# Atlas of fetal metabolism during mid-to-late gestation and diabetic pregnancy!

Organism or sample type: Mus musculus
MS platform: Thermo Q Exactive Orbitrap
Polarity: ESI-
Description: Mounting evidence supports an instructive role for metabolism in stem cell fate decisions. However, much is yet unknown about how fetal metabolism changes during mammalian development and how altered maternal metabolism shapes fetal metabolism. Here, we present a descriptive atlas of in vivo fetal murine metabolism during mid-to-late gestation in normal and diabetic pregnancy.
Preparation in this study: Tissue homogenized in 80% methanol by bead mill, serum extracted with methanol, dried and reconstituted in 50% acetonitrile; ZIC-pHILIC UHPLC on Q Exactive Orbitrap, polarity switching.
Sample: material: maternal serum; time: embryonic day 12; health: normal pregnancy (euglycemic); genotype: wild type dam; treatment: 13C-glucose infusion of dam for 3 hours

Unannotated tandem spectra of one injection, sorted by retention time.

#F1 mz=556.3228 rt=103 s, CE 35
strong (>30%): 78.9574 152.9942 255.2317
medium (5-30%): 96.9679 124.9992 180.0177 409.2341
weak (<5%): 60.9915 110.9836 111.9551 122.9835 136.9992 151.0151 151.9868 163.0148 167.0099 171.0047 179.0099 182.0575 238.0839 255.1261 363.2286 419.2547 435.2498 464.2761

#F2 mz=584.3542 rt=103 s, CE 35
strong (>30%): 78.9574 152.9942 283.2630
medium (5-30%): 96.9679 111.9550 124.9992 180.0175 437.2650
weak (<5%): 60.9916 95.9601 110.9837 122.9835 136.9993 151.0148 153.0413 163.0149 167.0101 171.0047 179.0099 238.0838 283.2885 391.2588 447.2871 463.2819 492.3074

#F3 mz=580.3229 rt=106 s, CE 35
strong (>30%): 78.9574 152.9942 279.2317
medium (5-30%): 96.9679 124.9992 180.0175
weak (<5%): 60.9917 110.9836 111.9550 122.9834 127.0748 136.9992 151.0152 152.9446 152.9739 163.0148 167.0098 171.0047 179.0099 181.0255 199.0363 221.1535 238.0839 283.2631 293.2471 433.2337 459.2493 488.2761

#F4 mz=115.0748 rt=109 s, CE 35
strong (>30%): 115.0748
medium (5-30%): 71.0123
weak (<5%): 68.9940 69.0330 71.0486 97.0278

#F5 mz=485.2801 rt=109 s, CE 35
strong (>30%): 485.2803
weak (<5%): 53.9184 53.9214 469.2491

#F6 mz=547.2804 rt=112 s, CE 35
strong (>30%): 485.2801
weak (<5%): 53.9185 53.9215

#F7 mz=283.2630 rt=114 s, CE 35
strong (>30%): 283.2632
weak (<5%): 283.1327 283.1982 283.3133

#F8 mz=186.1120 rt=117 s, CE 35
strong (>30%): 107.0486 125.0955 186.1120
medium (5-30%): 74.0232 79.9558 97.0642 142.1219
weak (<5%): 57.0331 80.9636 123.0797 125.0603 125.1350 126.0984 144.1013 166.1222 168.1017 168.1379 169.0856 184.1329

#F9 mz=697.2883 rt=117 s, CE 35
strong (>30%): 60.9916
weak (<5%): 78.9574 297.1249 367.1665

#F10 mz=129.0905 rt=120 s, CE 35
strong (>30%): 129.0904
medium (5-30%): 68.9940
weak (<5%): 50.0686 58.9923 65.9149 101.0592

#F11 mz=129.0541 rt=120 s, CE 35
strong (>30%): 129.0541
weak (<5%): 54.9268 62.9009 68.9943 77.0640

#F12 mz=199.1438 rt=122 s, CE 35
strong (>30%): 181.1331
medium (5-30%): 119.0487
weak (<5%): 58.0283 128.9954 163.1227 181.1966 182.1364 199.1433

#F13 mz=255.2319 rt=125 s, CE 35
strong (>30%): 255.2318
weak (<5%): 255.1357 255.2788 255.2856

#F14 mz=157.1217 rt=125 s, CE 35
strong (>30%): 157.1218
medium (5-30%): 74.0232
weak (<5%): 59.0122 90.9695 113.0594 113.0956 114.0907 138.0910 140.1065

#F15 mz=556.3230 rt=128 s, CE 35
strong (>30%): 78.9574 152.9942 255.2317
medium (5-30%): 96.9680 111.9551 124.9992 180.0177 409.2341
weak (<5%): 110.9836 122.9835 136.9991 151.0151 152.9683 153.0436 163.0149 167.0098 171.0049 179.0098 182.0575 238.0842 255.1753 363.2300 419.2550 435.2498 464.2753

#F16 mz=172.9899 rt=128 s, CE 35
strong (>30%): 93.0330 172.9898
medium (5-30%): 79.9557
weak (<5%): 93.0105 93.0589 94.0363

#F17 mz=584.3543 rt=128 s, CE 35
strong (>30%): 78.9574 152.9942 283.2631
medium (5-30%): 96.9679 124.9992 180.0177 437.2652
weak (<5%): 60.9916 110.9837 111.9551 122.9835 136.9993 151.0151 152.9741 153.0436 163.0150 167.0102 171.0047 179.0099 181.0253 238.0834 283.2115 283.2872 283.3288 391.2599 447.2860 463.2820 492.3075

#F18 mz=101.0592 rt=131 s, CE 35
strong (>30%): 101.0592
medium (5-30%): 56.9943 60.9915
weak (<5%): 54.0067 66.9294

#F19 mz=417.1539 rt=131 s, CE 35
strong (>30%): 135.0435
weak (<5%): 91.0536 135.0021 135.0891 151.0386

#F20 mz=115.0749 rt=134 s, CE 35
strong (>30%): 115.0748
medium (5-30%): 71.0123
weak (<5%): 57.0738 68.9945 84.9278

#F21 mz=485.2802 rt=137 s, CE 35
strong (>30%): 485.2804
medium (5-30%): 53.9213
weak (<5%): 53.9184 469.2487

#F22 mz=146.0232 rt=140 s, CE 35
strong (>30%): 68.9940 87.0073 87.0435 91.0779 103.9241 120.0646

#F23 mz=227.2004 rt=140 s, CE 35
strong (>30%): 227.2004
weak (<5%): 209.1641

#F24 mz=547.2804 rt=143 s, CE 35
strong (>30%): 485.2805
weak (<5%): 53.9213 485.1652

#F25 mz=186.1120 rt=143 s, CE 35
strong (>30%): 125.0955 186.1120
medium (5-30%): 97.0643 107.0486 142.1220
weak (<5%): 57.0332 74.0231 79.9558 123.0800 125.0595 125.1287 126.0991 143.0697 156.1016 168.1018 168.1207 169.0857

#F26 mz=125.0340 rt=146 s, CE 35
strong (>30%): 125.0340
medium (5-30%): 81.0329
weak (<5%): 69.0331 91.0985

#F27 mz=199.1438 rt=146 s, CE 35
strong (>30%): 181.1331
medium (5-30%): 128.9951
weak (<5%): 58.9923 68.9943 119.0487 139.1113 140.1065 146.9858 163.1228 170.1169 181.0707 181.1600 182.1365 199.1443

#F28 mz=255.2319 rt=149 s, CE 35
strong (>30%): 255.2317
weak (<5%): 80.9729

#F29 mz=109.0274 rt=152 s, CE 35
strong (>30%): 52.4524 72.1664 76.0429

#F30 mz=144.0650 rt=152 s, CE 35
strong (>30%): 54.0837 54.9681 59.0120 67.0107 70.0364 85.0275 87.0073 87.0433 102.0541 135.0453

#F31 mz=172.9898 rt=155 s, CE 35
strong (>30%): 93.0329 172.9897
medium (5-30%): 79.9557 154.9458
weak (<5%): 93.0095 93.0589 94.0282 94.0362

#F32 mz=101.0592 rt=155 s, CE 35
strong (>30%): 101.0591
medium (5-30%): 56.9943 60.9916
weak (<5%): 53.9059 61.9864 73.0279

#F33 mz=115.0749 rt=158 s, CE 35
strong (>30%): 115.0748
medium (5-30%): 71.0123
weak (<5%): 59.0123 68.9940 71.0487 87.0435

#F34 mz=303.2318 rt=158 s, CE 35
strong (>30%): 59.0122 61.9867 80.9634 100.8581 121.0406 136.9638 207.1868

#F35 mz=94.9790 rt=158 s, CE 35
strong (>30%): 76.9684 94.9789

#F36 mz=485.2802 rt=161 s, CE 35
strong (>30%): 485.2804
weak (<5%): 53.9184 53.9213 242.9814

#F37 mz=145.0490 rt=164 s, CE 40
strong (>30%): 54.9250 57.0330 77.9630 83.0486 85.0279 87.0071 87.0435 118.1349

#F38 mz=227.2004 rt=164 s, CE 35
strong (>30%): 227.2004
weak (<5%): 209.1647

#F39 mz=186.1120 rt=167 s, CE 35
strong (>30%): 125.0955 186.1120
medium (5-30%): 97.0641 142.0645 142.1221
weak (<5%): 107.0486 114.0906 123.0795 125.0594 126.0988 143.0688 168.1014 169.0856

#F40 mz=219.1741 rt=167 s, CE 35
strong (>30%): 219.1742
weak (<5%): 87.0074 91.0207

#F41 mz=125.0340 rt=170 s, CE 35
strong (>30%): 96.9586 125.0339
medium (5-30%): 81.0329

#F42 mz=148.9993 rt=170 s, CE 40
strong (>30%): 78.9574 148.9993
weak (<5%): 62.9625 79.9558 96.9679 121.0282

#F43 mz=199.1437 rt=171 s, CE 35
strong (>30%): 128.9952 181.1331
medium (5-30%): 58.9924 68.9942 97.9994 119.0484 146.9859
weak (<5%): 57.9742 58.0283 97.0641 111.0801 128.1064 129.0903 129.9988 139.1113 142.1224 152.1066 155.0699 156.1014 163.1228 166.9910 170.1172 180.9426 181.0644 181.1946 182.1183 182.1362 199.1461

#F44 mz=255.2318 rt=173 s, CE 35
strong (>30%): 255.2318
weak (<5%): 255.1226 255.1776 255.1875

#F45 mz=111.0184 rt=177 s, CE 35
strong (>30%): 111.0184
weak (<5%): 51.7465 64.2382 71.5160 81.3983 87.7657

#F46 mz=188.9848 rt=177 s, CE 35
strong (>30%): 74.0231 87.0072 109.0279 111.0072
medium (5-30%): 57.0331 59.0123 71.0119 75.0071 85.0278

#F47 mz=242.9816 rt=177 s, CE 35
strong (>30%): 78.9575 242.9818
medium (5-30%): 62.9626 148.9991 179.0098 225.1483
weak (<5%): 59.0124 126.0376 137.0957 181.1586 224.9499

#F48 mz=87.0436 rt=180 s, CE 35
strong (>30%): 87.0436
weak (<5%): 87.0235 87.0668

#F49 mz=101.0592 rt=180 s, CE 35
strong (>30%): 56.9943 101.0592
medium (5-30%): 60.9916
weak (<5%): 55.9296 57.0329 61.9868 63.0917 71.0485 73.0279 99.0406

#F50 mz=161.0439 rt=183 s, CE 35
strong (>30%): 69.8966 72.8901 78.1089 80.9634 89.0136 90.0167 96.9644

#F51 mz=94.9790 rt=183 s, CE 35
strong (>30%): 76.9684 94.9790
